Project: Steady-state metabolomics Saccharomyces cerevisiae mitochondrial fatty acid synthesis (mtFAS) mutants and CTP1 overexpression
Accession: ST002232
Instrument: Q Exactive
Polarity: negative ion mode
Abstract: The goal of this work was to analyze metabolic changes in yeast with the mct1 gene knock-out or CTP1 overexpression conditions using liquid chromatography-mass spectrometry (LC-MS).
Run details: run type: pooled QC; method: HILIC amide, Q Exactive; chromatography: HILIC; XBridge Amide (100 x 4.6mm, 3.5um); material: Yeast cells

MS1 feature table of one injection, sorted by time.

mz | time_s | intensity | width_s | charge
118.051 | 692 | 2.6e6 | 16 | -
123.902 | 692 | 2.6e6 | 3 | -
251.961 | 692 | 1.2e6 | 3 | 1
247.034 | 692 | 1.2e6 | 4 | 1
139.897 | 693 | 1.5e6 | 5 | -
106.041 | 693 | 1.1e6 | 2 | -
123.902 | 693 | 2.7e6 | 2 | -
242.995 | 693 | 1.2e6 | 4 | 1
258.990 | 694 | 1.6e6 | 4 | 1
184.002 | 694 | 1.7e6 | 18 | -
253.948 | 694 | 4.3e6 | 16 | -
169.986 | 695 | 3.5e6 | 17 | -
132.930 | 696 | 6.8e6 | 6 | 1
106.041 | 698 | 1.4e6 | 1 | -
267.963 | 699 | 4.0e6 | 16 | -
106.041 | 701 | 1.5e6 | 1 | -
214.049 | 702 | 2.9e6 | 13 | -
123.981 | 702 | 1.5e6 | 9 | -
672.796 | 703 | 1.1e6 | 8 | -
574.819 | 703 | 1.3e6 | 8 | 1
158.989 | 703 | 4.2e6 | 12 | -
240.952 | 703 | 3.7e6 | 9 | 1
106.041 | 703 | 2.6e6 | 2 | -
632.861 | 704 | 1.4e6 | 7 | -
436.906 | 704 | 5.4e6 | 8 | -
354.943 | 704 | 2.0e6 | 8 | 1
96.963 | 704 | 1.5e6 | 1 | -
226.937 | 704 | 1.5e6 | 9 | -
324.914 | 705 | 4.7e6 | 9 | -
422.891 | 705 | 2.9e6 | 8 | -
534.884 | 705 | 1.9e6 | 8 | 1
438.904 | 705 | 1.5e6 | 8 | -
310.898 | 705 | 1.5e6 | 9 | -
450.922 | 705 | 4.6e6 | 8 | -
254.968 | 705 | 4.4e6 | 8 | -
452.920 | 705 | 1.6e6 | 7 | -
520.868 | 705 | 1.3e6 | 7 | -
139.976 | 705 | 4.1e6 | 11 | -
548.899 | 705 | 1.7e6 | 7 | 1
125.960 | 706 | 1.8e6 | 13 | -
